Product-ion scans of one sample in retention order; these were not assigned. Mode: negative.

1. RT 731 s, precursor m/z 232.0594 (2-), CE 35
mass|Intensity
79.957|29
80.965|4
96.960|100
100.933|4
136.932|10
164.927|12
173.541|11
232.059|3
367.158|11
368.161|3

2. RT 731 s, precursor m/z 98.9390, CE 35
mass|Intensity
52.866|88
54.137|89
95.428|100

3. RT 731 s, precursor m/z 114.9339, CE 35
mass|Intensity
52.829|8
53.173|7
54.518|7
57.314|7
64.859|7
69.568|9
97.931|100
107.194|8
114.934|81

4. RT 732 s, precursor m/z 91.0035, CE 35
mass|Intensity
54.517|100
56.491|98
66.718|91
68.069|88
82.462|92

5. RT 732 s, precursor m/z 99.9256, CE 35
mass|Intensity
57.172|21
57.567|22
64.817|22
69.404|23
90.842|22
99.926|100

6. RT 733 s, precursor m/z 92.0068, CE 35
mass|Intensity
51.033|81
51.164|85
51.260|90
52.528|77
64.803|100
76.254|96
87.686|87

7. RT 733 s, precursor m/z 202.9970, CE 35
mass|Intensity
79.957|42
107.037|35
114.939|28
149.968|26
149.976|36
149.985|31
149.994|34
156.955|45
170.999|100
184.950|27

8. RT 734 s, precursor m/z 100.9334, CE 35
mass|Intensity
56.515|8
59.438|10
61.503|8
64.209|9
77.786|10
83.931|41
100.933|100

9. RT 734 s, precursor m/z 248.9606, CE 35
mass|Intensity
76.084|4
79.957|6
80.080|4
92.920|6
96.960|7
109.014|4
112.985|100
140.161|4
152.917|7
180.912|5

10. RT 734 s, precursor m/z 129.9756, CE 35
mass|Intensity
61.988|100
88.040|3
100.933|11

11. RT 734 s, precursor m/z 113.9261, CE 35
mass|Intensity
53.923|5
68.995|100
69.999|6
84.990|7
97.931|26
113.926|16

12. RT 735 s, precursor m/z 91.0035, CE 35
mass|Intensity
51.743|90
53.548|93
54.431|80
61.170|100
66.699|93
74.788|95
83.400|84

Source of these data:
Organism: Homo sapiens
Acquired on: Thermo Fusion Tribrid Orbitrap
Preparation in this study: Biopsies (~5 mg) homogenised in 80% methanol, centrifuged, dried, reconstituted in 15% acetonitrile; reversed-phase UPLC CSH C18 on Orbitrap Fusion Tribrid, untargeted LC-MS.
Treatment: before FMT-AID
Material: colon biopsy
Clinical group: ulcerative colitis
Sample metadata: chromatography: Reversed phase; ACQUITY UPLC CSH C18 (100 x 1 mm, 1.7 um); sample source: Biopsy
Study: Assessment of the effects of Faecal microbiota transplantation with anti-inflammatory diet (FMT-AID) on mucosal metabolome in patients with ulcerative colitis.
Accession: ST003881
